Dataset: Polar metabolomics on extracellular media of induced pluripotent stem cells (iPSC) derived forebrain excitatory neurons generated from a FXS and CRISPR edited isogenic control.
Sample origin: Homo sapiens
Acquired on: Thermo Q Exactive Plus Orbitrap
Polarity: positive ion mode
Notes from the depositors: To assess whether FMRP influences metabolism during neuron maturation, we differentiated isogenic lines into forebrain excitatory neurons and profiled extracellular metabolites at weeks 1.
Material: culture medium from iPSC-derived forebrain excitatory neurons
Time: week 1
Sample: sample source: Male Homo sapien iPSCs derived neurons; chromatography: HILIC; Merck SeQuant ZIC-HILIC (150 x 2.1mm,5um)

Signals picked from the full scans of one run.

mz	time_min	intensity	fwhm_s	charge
330.060	2.94	3.0e5	53	-
204.088	2.94	3.0e5	115	-
198.080	2.94	1.9e5	19	-
170.065	2.94	1.6e5	14	-
169.072	2.94	1.6e5	76	-
844.161	2.94	1.1e5	52	-
220.083	2.94	9.8e4	69	-
423.182	2.94	9.5e4	40	-
208.110	2.94	9.4e4	27	-
183.149	2.94	7.0e4	70	-
164.107	2.94	6.2e4	19	-
226.012	2.94	6.0e4	23	-
194.104	2.94	5.7e4	13	-
181.097	2.94	4.7e4	34	-
281.125	2.94	4.6e4	13	-
184.133	2.94	4.1e4	7	-
126.078	2.97	3.9e5	9	-
189.113	2.97	6.0e4	37	-
174.077	2.97	3.7e4	9	-
111.092	2.99	4.5e5	39	-
145.134	2.99	1.3e5	57	-
71.049	2.99	7.3e4	23	-
186.087	2.99	6.4e4	85	-
393.297	2.99	6.4e4	16	-
335.130	2.99	6.1e4	13	-
207.124	2.99	4.8e4	16	-
158.986	2.99	4.4e4	13	-
254.175	2.99	4.0e4	11	-
170.129	2.99	4.0e4	7	-
142.061	2.99	3.4e4	7	-
206.130	2.99	3.2e4	13	-
181.108	3.02	1.8e5	27	-
303.123	3.02	1.3e5	139	-
118.082	3.02	8.9e4	27	-
161.071	3.02	8.3e4	20	-
199.108	3.02	6.1e4	14	-
103.087	3.02	5.7e4	20	-
197.129	3.02	5.7e4	10	-
92.058	3.02	4.6e4	16	-
204.030	3.02	4.5e4	33	-
71.048	3.02	4.5e4	24	-
129.055	3.02	4.3e4	13	-
219.124	3.02	4.2e4	24	-
126.077	3.04	4.3e5	7	-
224.123	3.04	1.5e5	14	-
155.069	3.04	9.9e4	19	-
152.057	3.04	7.5e4	143	-
135.081	3.04	6.0e4	32	-
156.981	3.04	5.3e4	19	-
85.040	3.04	4.2e4	11	-
128.090	3.04	3.8e4	23	-
843.159	3.06	2.6e5	55	-
224.103	3.06	2.6e5	19	-
400.026	3.06	8.3e4	26	-
224.079	3.06	6.5e4	11	-
399.844	3.06	5.2e4	23	-
283.165	3.06	4.7e4	42	-
176.082	3.06	4.6e4	16	-
73.312	3.06	4.5e4	14	-
171.185	3.09	1.4e5	30	-
801.200	3.09	8.5e4	33	-
634.174	3.09	6.2e4	49	-
175.090	3.09	4.8e4	23	-
198.124	3.09	3.9e4	19	-
234.185	3.11	7.1e4	121	-
201.160	3.11	5.4e4	66	-
122.081	3.11	4.0e4	7	-
183.078	3.11	3.6e4	11	-
136.076	3.14	6.2e4	57	-
141.077	3.14	6.1e4	43	-
368.425	3.14	4.1e4	33	-
127.087	3.16	3.8e5	152	-
202.180	3.16	3.0e5	146	-
125.107	3.16	2.7e5	156	-
178.109	3.16	1.9e5	34	-
226.121	3.16	1.1e5	9	-
105.074	3.16	5.4e4	9	-
175.123	3.16	4.5e4	16	-
123.050	3.18	1.3e5	4	-
146.060	3.18	7.8e4	14	-
241.986	3.18	7.1e4	33	-
167.154	3.18	6.2e4	136	-
183.113	3.18	4.9e4	34	-
156.138	3.18	4.4e4	11	-
199.097	3.18	4.0e4	13	-
132.121	3.18	3.8e4	17	-
93.041	3.18	3.4e4	13	-
196.119	3.21	3.3e5	19	-
123.050	3.21	1.8e5	20	-
776.139	3.21	6.0e4	14	-
82.066	3.21	4.0e4	7	-
124.052	3.23	3.6e5	6	-
125.082	3.23	2.1e5	91	-
633.171	3.23	1.8e5	55	-
123.080	3.23	6.4e4	14	-
150.091	3.23	5.4e4	7	-
168.065	3.23	5.3e4	13	-
208.181	3.23	5.1e4	17	-
487.028	3.23	4.0e4	9	-
79.022	3.26	1.9e5	14	-
179.093	3.26	1.5e5	106	-
176.118	3.26	8.9e4	30	-
157.134	3.26	8.3e4	92	-
169.108	3.26	6.9e4	120	-
222.149	3.26	6.1e4	36	-
207.124	3.26	4.2e4	32	-
137.090	3.26	3.9e4	11	-
245.149	3.26	3.6e4	23	-
119.061	3.28	1.7e5	14	-
178.114	3.28	1.4e5	36	-
206.117	3.28	1.0e5	6	-
235.119	3.28	8.9e4	22	-
167.118	3.28	7.1e4	103	-
416.373	3.28	6.7e4	70	-
132.056	3.28	6.7e4	79	-
80.050	3.30	3.4e5	16	-
96.045	3.30	1.6e5	33	-
220.108	3.30	1.6e5	27	-
99.092	3.30	1.6e5	149	-
72.045	3.30	6.5e4	20	-
108.056	3.30	6.2e4	137	-
250.107	3.30	6.0e4	32	-
109.101	3.30	5.8e4	23	-
194.129	3.30	5.3e4	33	-
290.123	3.30	4.8e4	9	-
102.055	3.30	4.6e4	37	-
123.061	3.33	3.1e5	13	-
164.082	3.33	1.7e5	20	-
315.112	3.33	9.4e4	26	-
260.149	3.33	8.1e4	26	-
123.011	3.33	5.8e4	14	-
226.012	3.33	5.7e4	29	-
197.128	3.33	5.6e4	38	-
147.055	3.33	5.1e4	35	-
120.066	3.33	5.1e4	26	-
187.144	3.33	4.2e4	14	-
246.134	3.33	3.7e4	11	-
127.123	3.35	1.6e5	97	-
218.102	3.35	1.3e5	39	-
202.144	3.35	7.3e4	29	-
259.107	3.35	6.3e4	17	-
168.090	3.35	5.9e4	17	-
211.144	3.35	4.3e4	13	-
100.087	3.35	4.2e4	30	-
216.123	3.38	1.5e5	32	-
97.040	3.38	1.3e5	20	-
114.055	3.38	8.0e4	150	-
248.114	3.38	6.1e4	35	-
147.113	3.38	5.4e4	42	-
223.119	3.38	4.0e4	7	-
124.040	3.38	3.9e4	14	-
178.147	3.38	3.7e4	14	-
310.137	3.38	3.6e4	16	-
178.131	3.40	1.8e5	53	-
196.133	3.40	1.1e5	53	-
132.089	3.40	5.1e4	22	-
318.077	3.40	4.3e4	16	-
251.096	3.40	4.1e4	12	-
170.129	3.40	3.3e4	35	-
180.076	3.40	3.1e4	12	-
196.108	3.42	4.1e4	33	-
321.167	3.45	8.2e4	35	-
170.117	3.45	7.8e4	36	-
213.123	3.45	7.2e4	89	-
152.107	3.45	4.5e4	53	-
206.154	3.45	4.1e4	19	-
137.107	3.45	4.0e4	45	-
250.093	3.47	3.3e5	30	-
263.096	3.47	2.5e5	19	-
119.049	3.47	1.7e5	53	-
139.098	3.47	1.4e5	106	-
110.060	3.47	1.3e5	147	-
188.093	3.47	1.0e5	139	-
399.027	3.47	7.2e4	20	-
206.095	3.47	5.0e4	12	-
344.127	3.47	4.6e4	25	-
159.100	3.47	4.4e4	19	-
263.139	3.47	3.9e4	9	-
252.048	3.50	5.2e4	29	-
107.049	3.50	5.0e4	27	-
121.051	3.50	4.3e4	17	-
236.128	3.50	4.2e4	10	-
156.138	3.50	2.9e4	10	-
117.103	3.52	8.2e4	154	-
439.328	3.52	4.2e4	19	-
168.149	3.54	4.5e4	12	-
104.037	3.54	3.6e4	20	-
139.050	3.57	3.9e5	6	-
207.018	3.57	6.5e4	80	-
200.128	3.57	5.6e4	43	-
246.134	3.57	5.5e4	52	-
174.077	3.57	3.5e4	16	-
237.164	3.57	3.2e4	10	-
72.081	3.59	3.8e5	85	-
197.103	3.59	2.3e5	16	-
178.116	3.59	1.5e5	16	-
259.129	3.59	6.2e4	19	-
144.113	3.59	5.4e4	27	-
132.081	3.59	4.9e4	30	-
100.112	3.62	4.2e5	7	-
85.077	3.62	2.5e5	149	-
178.114	3.62	1.7e5	33	-
177.139	3.62	1.3e5	62	-
288.155	3.62	1.1e5	33	-
179.119	3.62	1.1e5	53	-
118.082	3.62	9.0e4	40	-
142.061	3.62	4.4e4	32	-
118.092	3.62	4.3e4	13	-
138.066	3.64	2.4e5	95	-
184.097	3.64	1.2e5	32	-
149.071	3.64	1.1e5	17	-
118.083	3.64	8.0e4	16	-
162.103	3.64	7.3e4	143	-
232.118	3.64	6.5e4	45	-
251.054	3.64	4.4e4	25	-
133.079	3.64	3.7e4	9	-
134.060	3.66	3.5e5	4	-
188.164	3.66	2.8e5	23	-
87.056	3.66	1.5e5	104	-
254.175	3.66	3.4e4	22	-
122.006	3.66	3.1e4	9	-
119.035	3.66	3.1e4	10	-
164.128	3.66	3.0e4	6	-
152.082	3.69	2.0e5	146	-
143.082	3.69	1.5e5	46	-
118.090	3.69	1.0e5	90	-
134.081	3.69	6.0e4	38	-
295.201	3.69	6.0e4	39	-
183.113	3.69	5.4e4	23	-
153.113	3.69	5.0e4	20	-
156.113	3.69	3.4e4	20	-
194.129	3.74	4.8e4	9	-
144.077	3.74	3.3e4	20	-
101.071	3.76	3.0e5	146	-
93.045	3.76	1.4e5	16	-
128.143	3.76	3.3e4	16	-
84.081	3.79	2.2e5	159	-
170.093	3.79	1.2e5	19	-
130.098	3.79	9.3e4	147	-
180.113	3.79	8.8e4	38	-
103.087	3.79	6.5e4	59	-
195.081	3.79	5.9e4	16	-
177.088	3.79	5.8e4	19	-
215.077	3.79	5.5e4	57	-
180.088	3.79	3.8e4	13	-
215.158	3.79	3.8e4	13	-
228.196	3.79	3.3e4	7	-
326.280	3.79	3.0e4	19	-
171.078	3.81	3.2e5	16	-
196.077	3.81	2.0e5	14	-
150.128	3.81	1.4e5	130	-
274.055	3.81	1.0e5	14	-
113.082	3.81	8.4e4	64	-
106.065	3.81	7.5e4	29	-
140.054	3.81	7.2e4	17	-
125.038	3.81	7.2e4	74	-
347.140	3.81	5.7e4	9	-
434.098	3.81	5.3e4	52	-
172.169	3.81	4.5e4	19	-
82.066	3.81	4.5e4	42	-
204.030	3.81	4.0e4	13	-
113.071	3.83	4.1e5	92	-
155.154	3.83	2.4e5	156	-
102.128	3.83	2.3e5	139	-
125.082	3.83	2.1e5	65	-
158.118	3.83	2.1e5	152	-
193.098	3.83	1.2e5	14	-
153.077	3.83	1.0e5	88	-
222.112	3.83	8.0e4	43	-
164.107	3.83	6.4e4	58	-
150.091	3.83	6.4e4	68	-
188.129	3.83	6.1e4	42	-
203.184	3.83	3.9e4	38	-
238.180	3.83	3.6e4	9	-
84.056	3.86	1.1e5	144	-
176.093	3.86	9.6e4	65	-
203.121	3.86	8.5e4	75	-
122.060	3.86	6.2e4	67	-
263.139	3.86	3.8e4	16	-
245.149	3.86	3.7e4	25	-
210.196	3.88	1.3e5	71	-
405.199	3.88	1.1e5	85	-
214.108	3.88	7.9e4	49	-
170.111	3.88	4.9e4	12	-
173.100	3.88	4.8e4	30	-
254.175	3.88	4.1e4	12	-
114.128	3.91	1.6e5	157	-
229.155	3.91	9.1e4	39	-
191.093	3.91	9.0e4	84	-
170.154	3.91	7.7e4	12	-
163.086	3.91	4.7e4	12	-
173.088	3.91	4.4e4	14	-
168.946	3.91	4.1e4	17	-
170.052	3.91	3.6e4	12	-
164.070	3.91	3.4e4	36	-
168.066	3.93	4.3e5	19	1
128.082	3.93	1.7e5	149	-
228.232	3.93	1.3e5	156	-
156.991	3.93	1.2e5	101	-
170.102	3.93	1.1e5	10	-
212.033	3.93	1.0e5	70	-
151.061	3.93	7.9e4	77	-
124.040	3.93	7.0e4	38	-
241.986	3.93	6.6e4	20	-
75.056	3.93	6.4e4	139	-
176.035	3.93	5.1e4	33	-
236.164	3.93	4.1e4	16	-
277.199	3.95	2.1e5	64	-
169.097	3.95	7.0e4	150	-
123.081	3.95	6.1e4	90	-
133.101	3.95	4.2e4	29	-
118.082	3.98	9.1e4	17	-
377.145	3.98	8.6e4	19	-
106.053	3.98	6.2e4	16	-
175.123	3.98	5.0e4	78	-
194.129	3.98	4.7e4	16	-
157.045	3.98	3.7e4	17	-
127.098	3.98	3.5e4	23	-
251.097	3.98	3.1e4	12	-
213.127	4.00	5.1e4	15	-
169.142	4.00	4.0e4	38	-
226.012	4.03	6.8e4	29	-
217.119	4.03	5.5e4	28	-
141.983	4.03	4.9e4	25	-
176.107	4.03	4.2e4	36	-
225.123	4.03	3.8e4	12	-
204.030	4.03	3.4e4	9	-
121.051	4.03	3.0e4	12	-
137.082	4.05	2.8e5	146	-
150.103	4.05	1.5e5	116	-
127.050	4.05	9.6e4	57	-
233.158	4.05	7.7e4	25	-
157.134	4.05	7.3e4	55	-
154.061	4.05	4.7e4	71	-
144.113	4.05	4.3e4	20	-
171.138	4.05	3.9e4	26	-
164.118	4.05	3.9e4	12	-
125.071	4.07	3.1e5	114	-
109.076	4.07	2.6e5	144	-
180.138	4.07	1.4e5	61	-
175.098	4.07	1.4e5	146	-
193.108	4.07	1.0e5	149	-
459.148	4.07	9.2e4	41	-
151.087	4.07	8.6e4	91	-
178.115	4.07	8.0e4	33	-
169.986	4.07	6.5e4	74	-
131.082	4.07	5.8e4	121	-
184.108	4.07	5.2e4	97	-
128.144	4.07	3.3e4	10	-
163.133	4.10	5.0e4	23	-
149.074	4.10	4.6e4	42	-
296.051	4.10	4.6e4	68	-
199.108	4.10	4.2e4	36	-
162.077	4.10	4.1e4	16	-
184.181	4.10	3.9e4	36	-
137.107	4.10	3.5e4	23	-
144.928	4.12	1.0e5	80	-
178.116	4.12	6.2e4	15	-
247.144	4.12	4.2e4	15	-
215.158	4.12	3.7e4	16	-
163.075	4.12	3.4e4	16	-
72.081	4.15	3.3e5	75	-
179.064	4.15	1.7e5	153	-
141.066	4.15	1.1e5	152	-
135.067	4.15	9.0e4	55	-
102.067	4.15	7.8e4	137	-
234.918	4.15	5.5e4	70	-
269.211	4.15	4.3e4	13	-
182.118	4.15	3.8e4	19	-
101.060	4.15	3.7e4	12	-
180.077	4.15	3.7e4	13	-
290.123	4.15	3.3e4	12	-
165.102	4.17	6.5e4	152	-
156.102	4.17	6.5e4	141	-
236.092	4.17	4.8e4	16	-
104.037	4.17	4.8e4	57	-
234.134	4.17	4.0e4	28	-
150.027	4.17	3.8e4	13	-
252.025	4.20	4.4e4	22	-
179.082	4.20	3.4e4	13	-
158.096	4.22	3.0e5	161	-
118.082	4.22	1.1e5	26	-
166.975	4.22	6.4e4	78	-
154.123	4.22	5.4e4	111	-
216.124	4.22	5.1e4	38	-
132.056	4.22	4.7e4	44	-
74.061	4.24	1.6e5	202	-
129.055	4.24	5.0e4	77	-
158.081	4.27	1.0e5	51	-
257.149	4.29	1.7e5	29	-
128.071	4.32	3.0e5	25	-
455.185	4.32	1.2e5	20	-
164.093	4.34	1.5e5	146	-
164.067	4.34	1.5e5	65	-
150.066	4.34	9.0e4	101	-
260.072	4.34	7.3e4	20	-
269.100	4.34	3.3e4	10	-
166.134	4.34	3.1e4	20	-
132.121	4.34	2.8e4	9	-
148.087	4.36	1.9e5	127	-
